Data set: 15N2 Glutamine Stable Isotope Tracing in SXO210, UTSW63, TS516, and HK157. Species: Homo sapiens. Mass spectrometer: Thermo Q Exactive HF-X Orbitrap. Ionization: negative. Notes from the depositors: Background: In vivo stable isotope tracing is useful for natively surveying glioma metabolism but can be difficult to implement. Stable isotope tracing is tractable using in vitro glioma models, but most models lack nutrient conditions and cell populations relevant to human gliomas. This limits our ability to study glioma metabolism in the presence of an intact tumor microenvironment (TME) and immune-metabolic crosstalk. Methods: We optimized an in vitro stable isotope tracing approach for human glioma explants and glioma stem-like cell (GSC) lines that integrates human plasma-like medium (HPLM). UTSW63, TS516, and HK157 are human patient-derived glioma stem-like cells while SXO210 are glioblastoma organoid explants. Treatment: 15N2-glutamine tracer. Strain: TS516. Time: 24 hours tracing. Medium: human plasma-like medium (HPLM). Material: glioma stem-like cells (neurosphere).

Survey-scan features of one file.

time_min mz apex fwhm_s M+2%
8.21 174.088 9.2e5 9 -
8.23 128.035 7.7e6 9 2
8.23 147.048 4.7e6 5 7
8.23 212.021 2.6e6 22 -
8.23 146.013 1.2e6 9 -
8.25 169.015 4.8e6 18 -
8.25 152.002 1.8e6 7 -
8.27 146.046 1.1e8 7 2
8.27 147.043 5.3e7 6 1
8.27 102.056 8.6e6 7 3
8.27 103.053 4.3e6 7 -
8.27 129.032 3.7e6 7 -
8.27 315.081 2.3e6 7 22
8.27 316.078 2.2e6 7 -
8.27 171.041 1.7e6 5 -
8.27 168.027 1.7e6 8 -
8.27 337.063 7.9e5 6 -
8.31 147.043 4.7e7 8 1
8.31 132.030 3.7e6 3 -
8.32 146.046 4.5e7 3 -
8.32 165.019 4.7e6 8 -
8.34 133.027 8.5e6 3 -
8.34 160.061 5.0e6 5 -
8.34 161.058 1.4e6 6 -
8.36 132.030 3.1e7 3 2
8.36 169.015 5.3e6 12 -
8.36 88.040 2.8e6 5 -
8.36 213.005 1.0e6 60 -
8.40 133.027 2.0e7 5 1
8.40 165.019 4.5e6 9 -
8.40 88.040 4.3e6 9 -
8.40 287.049 1.6e6 6 21
8.40 288.046 1.4e6 6 -
8.40 89.037 1.4e6 6 -
8.40 115.003 8.8e5 7 -
8.42 73.029 1.4e6 23 -
8.44 89.038 9.3e5 5 -
8.46 119.035 3.4e6 102 -
8.48 329.030 3.0e6 10 -
8.48 94.980 1.9e6 8 -
8.48 73.029 1.7e6 7 -
8.48 164.011 7.9e5 8 -
8.52 172.958 2.2e6 16 -
8.52 231.018 8.9e5 7 -
8.56 73.029 1.4e6 5 -
8.62 188.056 8.6e6 8 -
8.62 189.053 4.2e6 8 1
8.62 169.015 3.6e6 7 -
8.62 94.980 1.8e6 9 -
8.62 73.029 1.5e6 14 -
8.63 140.012 8.2e6 9 -
8.63 161.045 3.0e6 13 -
8.63 78.959 2.9e6 8 -
8.63 121.029 1.8e6 28 -
8.63 261.072 1.5e6 7 -
8.63 275.125 8.1e5 8 -
8.65 165.019 7.1e6 14 -
8.67 212.021 2.3e6 10 -
8.69 343.994 1.9e6 9 -
8.69 115.999 1.0e6 12 -
8.71 141.017 2.8e6 5 -
8.71 361.007 9.1e5 8 8
8.73 215.032 6.9e6 8 32
8.73 367.105 2.6e6 7 3
8.73 155.001 2.5e6 37 -
8.73 212.021 2.3e6 22 -
8.73 283.029 2.3e6 8 -
8.75 179.056 2.9e7 8 1
8.75 239.077 1.3e7 9 1
8.75 315.041 1.3e7 19 1
8.75 88.040 1.3e6 5 -
8.75 87.009 1.0e6 8 -
8.77 168.989 4.8e6 10 -
8.79 174.040 1.0e8 6 3
8.81 175.037 4.1e7 9 1
8.83 130.051 4.6e6 9 2
8.83 173.998 1.3e6 7 -
8.83 174.037 9.5e5 9 -
8.83 174.084 9.2e5 6 -
8.85 131.048 1.5e6 10 -
8.89 323.028 3.4e6 9 27
8.89 324.025 2.0e6 9 4
8.90 168.989 4.7e6 8 -
8.90 101.061 2.1e6 8 -
8.90 333.059 2.1e6 9 -
8.90 73.029 1.6e6 10 -
8.92 221.060 4.2e6 10 4
8.94 165.019 2.7e6 19 -
8.96 607.071 1.4e6 10 14
8.96 352.997 1.4e6 9 48
8.96 606.074 1.1e6 9 -
8.98 194.013 1.2e6 6 4
9.02 348.001 1.8e6 12 -
9.04 172.958 1.7e6 8 -
9.06 96.969 1.2e6 4 -
9.08 78.959 1.2e6 4 -
9.10 117.019 1.4e6 7 -
9.10 189.051 8.6e5 7 4
9.12 147.030 2.8e6 7 -
9.12 343.994 1.2e6 26 -
9.14 78.959 6.0e6 9 -
9.14 73.029 1.5e6 7 -
9.14 194.946 1.4e6 3 -
9.16 96.969 1.3e7 7 -
9.16 291.083 9.0e6 9 -
9.16 426.022 6.4e6 9 4
9.16 168.989 4.6e6 14 -
9.16 174.947 2.4e6 12 -
9.16 427.019 2.4e6 8 6
9.16 135.945 1.2e6 9 -
9.16 254.913 1.1e6 7 -
9.16 176.936 8.0e5 7 -
9.18 259.022 1.1e7 8 2
9.20 96.969 1.2e7 12 -
9.22 160.025 1.7e6 7 -
9.22 234.913 9.0e5 13 -
9.23 252.924 8.0e5 13 -
9.25 78.959 3.4e6 5 -
9.25 261.072 2.5e6 16 -
9.25 165.019 1.8e6 11 -
9.27 73.029 1.5e6 13 -
9.27 346.993 1.1e6 12 -
9.27 115.999 9.5e5 30 -
9.29 172.958 1.1e6 5 -
9.33 229.048 1.4e7 6 -
9.33 168.989 4.7e6 7 -
9.35 154.026 1.0e6 9 3
9.37 145.014 8.0e5 8 -
9.39 133.014 1.3e6 4 -
9.41 229.047 2.2e7 5 -
9.41 212.021 3.1e6 22 -
9.41 172.958 1.4e6 16 -
9.43 101.061 1.9e6 8 -
9.45 78.959 1.5e6 19 -
9.47 133.014 2.3e7 5 -
9.47 212.021 3.5e6 8 -
9.47 115.003 2.5e6 5 -
9.49 168.989 4.8e6 11 -
9.49 94.980 1.5e6 6 -
9.51 133.014 4.0e7 5 1
9.55 133.014 3.6e7 8 1
9.55 236.988 2.0e6 12 3
9.55 314.965 9.4e5 9 -
9.57 119.035 3.5e6 43 -
9.59 565.047 1.7e6 9 -
9.59 566.043 8.9e5 11 13
9.60 362.050 1.2e6 11 8
9.60 363.047 9.2e5 9 5
9.64 165.019 1.6e6 13 -
9.70 168.989 4.3e6 21 -
9.74 172.958 2.3e6 11 -
9.74 165.019 1.5e6 5 -
9.78 94.981 1.5e6 7 4
9.80 172.958 2.4e6 7 -
9.84 155.002 2.3e6 16 -
9.84 73.029 1.5e6 35 -
9.86 165.019 1.5e6 7 -
9.88 185.010 9.8e5 208 -
9.94 94.980 1.7e6 31 -
9.98 505.988 1.1e6 13 -
10.04 168.989 4.3e6 26 -
10.09 94.980 1.7e6 19 -
10.13 208.934 8.0e5 48 -
10.17 73.029 1.5e6 6 -
10.19 172.958 2.4e6 21 -
10.19 212.021 1.7e6 14 -
10.33 101.061 2.0e6 31 -
10.33 73.029 1.6e6 19 -
10.37 185.010 8.8e5 77 -
10.39 88.988 2.5e6 6 -
10.43 96.960 6.8e6 5 -
10.43 303.083 6.6e6 9 5
10.43 285.072 3.7e6 9 4
10.43 304.080 1.9e6 9 -
10.43 286.070 9.7e5 9 -
10.45 168.989 4.0e6 12 -
10.45 88.988 2.5e6 7 -
10.45 212.021 1.7e6 27 -
10.45 401.050 1.0e6 5 -
10.47 96.960 1.3e7 6 -
10.47 194.906 9.6e5 11 -
10.52 172.958 2.3e6 5 -
10.56 119.035 3.4e6 8 -
10.60 94.981 1.6e6 9 -
10.62 73.029 1.5e6 13 -
10.64 94.980 1.8e6 16 -
10.66 141.017 3.1e6 119 -
10.66 172.958 2.9e6 13 -
10.66 119.035 2.8e6 8 -
10.72 168.989 3.8e6 6 -
10.76 101.061 1.9e6 8 -
10.78 194.905 1.0e6 5 -
10.80 168.989 4.0e6 6 -
10.82 141.017 3.1e6 14 -
10.82 172.958 2.7e6 5 -
10.82 165.019 1.1e6 6 -
10.86 101.061 1.8e6 8 -
10.88 172.958 2.6e6 8 -
10.88 94.981 1.7e6 6 -
10.88 191.019 7.9e5 5 -
